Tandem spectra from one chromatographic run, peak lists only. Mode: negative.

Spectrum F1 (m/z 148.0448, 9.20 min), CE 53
m/z,Relative intensity
148.0447,9999
91.9782,4736
91.9732,8354
76.9222,3557

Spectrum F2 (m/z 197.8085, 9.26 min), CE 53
m/z,Relative intensity
197.8091,4995
162.8401,9999
160.8433,4087
127.8368,614
97.1020,610
69.9604,546
61.0227,554

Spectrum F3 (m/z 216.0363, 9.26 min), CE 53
m/z,Relative intensity
197.4481,8944
137.1813,9999
127.5501,9413
118.2639,8647
96.7940,9252
95.1643,8969
90.3293,8705
86.7814,9545
82.3912,8891
78.6828,9149
65.3111,9286
57.0440,7870
51.8338,8422
50.7661,8178

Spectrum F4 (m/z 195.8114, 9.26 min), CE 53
m/z,Relative intensity
195.8116,2998
160.8432,9999
96.8615,553
91.9735,1060

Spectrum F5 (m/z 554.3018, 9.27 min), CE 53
m/z,Relative intensity
505.3137,6708
377.8976,487
280.2370,5244
279.2328,1971
270.2533,493
91.9771,788
91.9719,976
78.9595,9999
66.9587,339
65.9044,349

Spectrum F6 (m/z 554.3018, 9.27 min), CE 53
m/z,Relative intensity
506.3241,2773
504.3110,3833
281.2485,3369
279.2331,4272
242.0808,243
224.0701,580
219.0116,249
207.0498,228
168.0436,450
152.9971,310
91.9772,537
78.9595,9999

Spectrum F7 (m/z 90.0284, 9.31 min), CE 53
m/z,Relative intensity
90.0284,9999
88.4820,422
85.9990,451
84.8201,417
73.2589,333
72.5147,357
67.8693,347
51.1192,357

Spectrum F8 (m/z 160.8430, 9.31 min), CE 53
m/z,Relative intensity
160.8433,9999
91.9738,156
83.8671,115
54.0344,103

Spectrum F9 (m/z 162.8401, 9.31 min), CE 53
m/z,Relative intensity
162.8403,9999
103.3307,141
91.9753,142
62.7526,118

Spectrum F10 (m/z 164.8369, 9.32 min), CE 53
m/z,Relative intensity
164.8371,9999
138.5657,448
91.9749,460
64.2925,484
52.3056,404
50.7597,315

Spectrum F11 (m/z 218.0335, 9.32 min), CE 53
m/z,Relative intensity
173.2587,9999
125.8441,7870
94.0301,6860
89.4670,7948
83.3970,8656
73.2438,8940
72.8410,7797
56.2572,8993

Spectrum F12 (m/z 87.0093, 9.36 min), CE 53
m/z,Relative intensity
87.0093,9999
84.4432,2490
69.5938,2527
64.7663,2800
57.0216,2134

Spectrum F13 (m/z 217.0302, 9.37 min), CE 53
m/z,Relative intensity
193.0678,5449
91.9776,6728
91.9722,9999
53.9908,4336

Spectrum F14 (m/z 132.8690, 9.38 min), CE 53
m/z,Relative intensity
132.8691,9999
115.0051,1202
93.0909,525
71.0139,1043

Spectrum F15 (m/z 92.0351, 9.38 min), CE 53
m/z,Relative intensity
92.0353,9999
82.0698,846
75.1726,788
55.3969,877
54.6431,735

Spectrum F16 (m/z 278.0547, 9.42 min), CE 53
m/z,Relative intensity
130.5546,6064
118.5370,5527
118.2883,5263
91.9744,9999
57.5562,4609
50.2797,4711

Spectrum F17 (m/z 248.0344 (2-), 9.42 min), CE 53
m/z,Relative intensity
321.0435,4804
241.0874,1752
121.0310,9999
119.0515,5912
108.0228,872
93.0355,2531
91.9753,1520
85.0304,827
79.9577,7089
75.0089,1068
73.2504,781
71.0138,828
69.9421,798
59.0136,2293

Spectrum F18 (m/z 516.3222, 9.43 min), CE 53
m/z,Relative intensity
466.3345,1098
377.2462,375
168.0440,671
78.9594,9999

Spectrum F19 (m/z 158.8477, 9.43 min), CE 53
m/z,Relative intensity
158.8478,9999
91.9752,1675
91.9702,743
64.0160,751

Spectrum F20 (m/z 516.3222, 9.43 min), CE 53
m/z,Relative intensity
467.3349,1455
378.2491,580
168.0445,512
91.9763,224
78.9594,9999

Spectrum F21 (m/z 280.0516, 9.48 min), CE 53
m/z,Relative intensity
137.7805,8212
107.2204,9716
105.9385,9999
101.5002,8969
97.8238,9120
85.9654,8266
57.5944,7763
55.2944,7675

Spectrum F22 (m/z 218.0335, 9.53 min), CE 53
m/z,Relative intensity
163.8250,8139
157.0786,9999
95.9868,6918
89.9454,6528
62.0259,6103
58.0320,6244

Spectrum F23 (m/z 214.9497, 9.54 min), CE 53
m/z,Relative intensity
207.0658,9999
137.9217,9364
121.8430,9404

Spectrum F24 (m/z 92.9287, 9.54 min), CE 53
m/z,Relative intensity
92.9291,9999
88.8678,2644

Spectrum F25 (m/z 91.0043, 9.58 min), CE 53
m/z,Relative intensity
80.3927,9351
76.3938,9846
75.0153,9999
67.7985,7635
50.2480,7845

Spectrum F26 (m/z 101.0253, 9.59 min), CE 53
m/z,Relative intensity
87.9758,1642
73.0296,4492
59.0136,9999
57.0343,3474

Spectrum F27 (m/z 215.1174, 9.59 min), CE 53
m/z,Relative intensity
170.9411,9833
63.0092,9999
62.9966,7645
59.0137,8392

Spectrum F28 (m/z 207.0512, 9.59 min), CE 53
m/z,Relative intensity
138.2648,8090
129.6152,8593
126.3330,8295
96.4909,9096
94.5197,9999
71.4088,8217
54.4097,6874

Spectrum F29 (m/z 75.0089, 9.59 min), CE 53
m/z,Relative intensity
75.0089,9999
57.5620,732

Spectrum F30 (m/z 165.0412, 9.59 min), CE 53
m/z,Relative intensity
124.0087,355
106.9820,735
80.9656,955
79.9577,9999

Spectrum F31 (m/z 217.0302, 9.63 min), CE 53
m/z,Relative intensity
217.0300,9999
91.9740,2802
91.9088,3125
84.0125,2680

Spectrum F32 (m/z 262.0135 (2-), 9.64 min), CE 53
m/z,Relative intensity
349.0022,4597
332.7953,1671
269.0458,9999
218.8879,1612
192.1171,1686
187.8085,1961
117.0361,4104
108.5416,1590
105.3009,1666
85.4146,1445
82.7644,1609
81.7057,1811
79.9577,7485
65.0031,1703

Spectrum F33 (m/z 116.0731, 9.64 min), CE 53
m/z,Relative intensity
116.0733,9999
109.6568,507
100.1408,543
98.9750,553
87.5471,537
86.4199,518
74.1304,575
61.0684,453

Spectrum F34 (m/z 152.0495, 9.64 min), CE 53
m/z,Relative intensity
139.9551,9999
131.2463,9486
109.4920,9149
103.4273,8940
66.8906,7304
54.7475,7314
50.1140,9164

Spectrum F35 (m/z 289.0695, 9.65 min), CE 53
m/z,Relative intensity
225.9949,7812
198.4987,9999
161.4424,8617
134.3823,9008
133.7980,9242
104.8554,9643
81.5072,9550
79.4704,8080
62.6027,8100
59.2338,7392
54.5772,6430

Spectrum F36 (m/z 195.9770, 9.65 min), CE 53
m/z,Relative intensity
160.8432,9999
151.8866,295
72.9430,293
70.9462,390

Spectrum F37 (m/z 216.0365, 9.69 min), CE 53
m/z,Relative intensity
216.0364,9999
147.9698,3276
100.8717,3398
91.9731,3852

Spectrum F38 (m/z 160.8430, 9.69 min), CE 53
m/z,Relative intensity
160.8432,9999
85.0298,75
73.0295,70
71.0139,81
59.0136,96

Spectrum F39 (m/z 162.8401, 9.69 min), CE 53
m/z,Relative intensity
162.8404,9999

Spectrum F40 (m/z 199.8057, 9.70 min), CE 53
m/z,Relative intensity
199.8061,7406
164.8368,7572
162.8403,9999
90.9473,889
84.9572,881

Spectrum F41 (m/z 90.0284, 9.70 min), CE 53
m/z,Relative intensity
90.4461,467
90.0285,9999

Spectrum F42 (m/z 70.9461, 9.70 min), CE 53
m/z,Relative intensity
64.4683,9877
54.2149,9526
50.0738,9999

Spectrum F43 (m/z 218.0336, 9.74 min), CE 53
m/z,Relative intensity
213.9267,9384
178.4644,8334
165.7608,8671
108.4604,9999
107.5128,8144
80.1349,7997
75.0165,8642
68.5729,8568
67.2940,7773
64.7962,8422
59.2238,7729
52.7523,7021

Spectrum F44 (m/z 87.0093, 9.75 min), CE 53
m/z,Relative intensity
87.0094,9999
78.5275,963
62.2126,927
62.1236,1000
57.8398,1078

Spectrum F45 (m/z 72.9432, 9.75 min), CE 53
m/z,Relative intensity
72.9433,9999
66.2128,5073
65.0038,5844

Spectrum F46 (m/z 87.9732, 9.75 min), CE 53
m/z,Relative intensity
75.5679,9770
64.7520,9999
63.6978,9789
61.7218,8608
52.0772,8944

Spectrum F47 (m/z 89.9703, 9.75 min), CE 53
m/z,Relative intensity
72.0173,9999

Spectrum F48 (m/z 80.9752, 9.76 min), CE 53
m/z,Relative intensity
70.3752,9999

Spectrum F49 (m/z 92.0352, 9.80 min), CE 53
m/z,Relative intensity
92.0353,9999
73.3709,727
67.3135,957
61.2924,732
57.1096,695
54.1880,925
51.5483,720

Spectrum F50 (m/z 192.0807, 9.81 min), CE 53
m/z,Relative intensity
173.5556,7812
168.9584,7895
141.8033,7797
135.4686,9999
91.9728,8749
75.6496,7133
74.0248,7197
71.4239,7699
67.3988,6796
56.4526,6869

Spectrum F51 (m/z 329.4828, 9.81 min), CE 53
m/z,Relative intensity
315.3797,4726
259.0349,4155
255.9443,4887
165.0044,4663
112.1360,4333
91.9744,9999
66.0140,3808

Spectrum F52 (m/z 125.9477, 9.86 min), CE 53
m/z,Relative intensity
77.2116,9687
74.5819,9545
73.5444,9218
73.1735,9311
72.9435,9999
71.6504,8842
59.8042,7944
56.2996,7831

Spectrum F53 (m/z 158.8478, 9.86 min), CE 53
m/z,Relative intensity
158.8475,9999
91.9745,2602
72.0199,1732
63.9003,1561
63.0297,1689

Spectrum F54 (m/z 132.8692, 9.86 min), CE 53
m/z,Relative intensity
132.8693,9999
114.8647,823
79.0173,953
53.9178,680

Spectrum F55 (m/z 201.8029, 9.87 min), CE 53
m/z,Relative intensity
164.8380,9999
149.1479,5327
142.8357,5214
132.5606,6342
111.7045,5336
70.2029,4904

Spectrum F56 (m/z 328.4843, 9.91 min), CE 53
m/z,Relative intensity
227.8929,9413
215.7698,9999
177.9388,8803
160.9786,9335

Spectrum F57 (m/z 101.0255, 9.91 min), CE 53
m/z,Relative intensity
101.0257,9560
99.0724,6523
73.0297,9999
55.0188,9735

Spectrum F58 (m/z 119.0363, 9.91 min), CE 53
m/z,Relative intensity
119.0365,1234
72.9934,1041
72.9033,897
71.0139,1656
59.0137,9999

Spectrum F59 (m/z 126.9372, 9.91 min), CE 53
m/z,Relative intensity
87.2482,3840
82.9466,9999
67.8566,3088
60.7766,3027

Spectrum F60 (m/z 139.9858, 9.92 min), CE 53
m/z,Relative intensity
139.9860,5414
96.9436,299
95.9355,9999
76.0230,571

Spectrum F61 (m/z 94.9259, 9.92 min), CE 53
m/z,Relative intensity
94.9261,9999
61.7848,1747

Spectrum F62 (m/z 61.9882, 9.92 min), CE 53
m/z,Relative intensity
61.9883,9999

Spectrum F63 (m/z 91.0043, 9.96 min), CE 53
m/z,Relative intensity
81.0652,9528
80.3053,8381
77.1308,9999
60.9024,8105

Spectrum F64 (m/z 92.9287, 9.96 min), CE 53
m/z,Relative intensity
92.9288,9999
90.4004,2705
74.7197,2478
58.1808,2218
55.0174,2422

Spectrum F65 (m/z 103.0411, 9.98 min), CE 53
m/z,Relative intensity
103.0413,8046
73.0298,4736
59.0137,9999
57.0344,3322
52.0544,1517

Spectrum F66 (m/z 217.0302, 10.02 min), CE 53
m/z,Relative intensity
217.0311,6220
137.0624,5244
91.9749,9999
59.0137,3427

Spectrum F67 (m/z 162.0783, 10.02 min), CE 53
m/z,Relative intensity
149.5704,6137
141.4121,6865
118.4741,6191
91.9737,9999
81.6243,5380
76.1028,5288
72.5223,5351
70.3500,5107
60.7035,5541

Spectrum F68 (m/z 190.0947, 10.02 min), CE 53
m/z,Relative intensity
190.0947,9999
172.0714,5805
143.0866,402
127.0782,6469
99.0554,2461
86.9309,314
77.0288,440
75.0130,3161
58.0250,331

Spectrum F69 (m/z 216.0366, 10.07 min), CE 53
m/z,Relative intensity
202.0319,7743
91.9726,9999
78.8788,8300
61.0090,7167
51.0759,5912

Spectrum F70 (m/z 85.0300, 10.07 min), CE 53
m/z,Relative intensity
85.0301,6362
57.0344,6938
55.0187,9999

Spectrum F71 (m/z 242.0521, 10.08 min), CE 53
m/z,Relative intensity
152.1752,3095
148.0725,2815
144.0731,2551
91.9736,4189
61.9883,9999
54.0204,2101

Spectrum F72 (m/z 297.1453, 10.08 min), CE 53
m/z,Relative intensity
272.7781,4721
261.8246,4206
225.8398,4284
181.0712,9999

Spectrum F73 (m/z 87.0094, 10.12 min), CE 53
m/z,Relative intensity
87.0095,9999
77.9124,400
72.9933,868
59.0136,794
53.0205,321

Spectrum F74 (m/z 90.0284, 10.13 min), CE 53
m/z,Relative intensity
90.0285,9999
72.0173,1274
60.0171,3320
59.0827,376
59.0136,1377

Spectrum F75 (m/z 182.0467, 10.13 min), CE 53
m/z,Relative intensity
144.9908,6357
134.9710,6362
116.0133,9999
93.9589,9301

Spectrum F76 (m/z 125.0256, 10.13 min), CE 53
m/z,Relative intensity
125.0258,9999
98.5097,2951
97.0306,7631
74.6230,2827
69.0347,6035
53.1162,2276
52.3080,2556

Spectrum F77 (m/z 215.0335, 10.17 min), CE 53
m/z,Relative intensity
215.0333,9999
129.0495,7016
88.0408,6352
59.0137,8998
57.0117,5537

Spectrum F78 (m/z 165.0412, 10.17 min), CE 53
m/z,Relative intensity
113.6434,9999
78.9415,7250
76.4773,8881
69.9294,9394
60.0210,7392
53.7235,6288
51.1568,7690

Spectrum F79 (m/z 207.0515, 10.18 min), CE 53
m/z,Relative intensity
160.9733,5737
153.9301,5532
87.0091,9999
62.9236,4660

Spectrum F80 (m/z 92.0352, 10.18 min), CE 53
m/z,Relative intensity
92.0352,9999
72.0415,791
57.0649,767
50.7593,589

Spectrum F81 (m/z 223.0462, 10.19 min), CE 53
m/z,Relative intensity
206.8884,9496
159.1790,8241
79.9578,9999
51.0344,8505
51.0321,7143

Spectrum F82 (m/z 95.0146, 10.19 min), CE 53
m/z,Relative intensity
95.0148,5165
77.9578,1394
67.0189,9999

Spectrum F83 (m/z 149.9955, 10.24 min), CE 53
m/z,Relative intensity
149.9954,9999
121.8230,6064
86.8350,5371
70.4260,4902
66.3254,4665
56.0610,4162
54.9748,3950
53.7488,4536
53.4208,4509

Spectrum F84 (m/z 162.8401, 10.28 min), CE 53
m/z,Relative intensity
162.8402,9999
132.9437,424
129.5049,352
91.6586,361
74.5712,390

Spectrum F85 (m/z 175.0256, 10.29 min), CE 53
m/z,Relative intensity
131.4464,3593
120.9608,2925
87.0097,9999
84.6853,3093
80.3429,3574
76.3546,2824
76.2433,3025
57.7863,2915

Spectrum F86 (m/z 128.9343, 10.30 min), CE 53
m/z,Relative intensity
111.7737,4314
84.9438,9999
66.2489,4431
58.3226,3659

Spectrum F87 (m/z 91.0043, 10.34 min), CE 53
m/z,Relative intensity
78.9628,9626
71.6321,9482
68.5186,9881
50.1497,9999

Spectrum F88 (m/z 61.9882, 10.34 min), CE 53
m/z,Relative intensity
61.9882,9999

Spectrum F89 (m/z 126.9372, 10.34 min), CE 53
m/z,Relative intensity
124.5667,2412
82.9466,9999
68.0171,2046
62.4110,2610
55.7419,1897
54.0950,2561
53.4366,1821
50.7380,1774

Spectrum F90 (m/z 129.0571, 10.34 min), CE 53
m/z,Relative intensity
124.9201,7143
116.0450,5878
84.9439,9999
81.1856,5571
60.1132,5854

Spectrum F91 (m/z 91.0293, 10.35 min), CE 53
m/z,Relative intensity
91.0294,9999
77.8701,2134
67.9512,2018
56.0555,2351

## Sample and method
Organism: Rattus norvegicus
MS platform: Thermo Q Exactive Orbitrap
Health: control (group housed)
Treatment: vehicle (saline)
Time: 3 weeks treatment
Material: serum
Sample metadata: chromatography: HILIC; SeQuant ZIC-HILIC (150 x 2.1mm,5um); group: Control
Study: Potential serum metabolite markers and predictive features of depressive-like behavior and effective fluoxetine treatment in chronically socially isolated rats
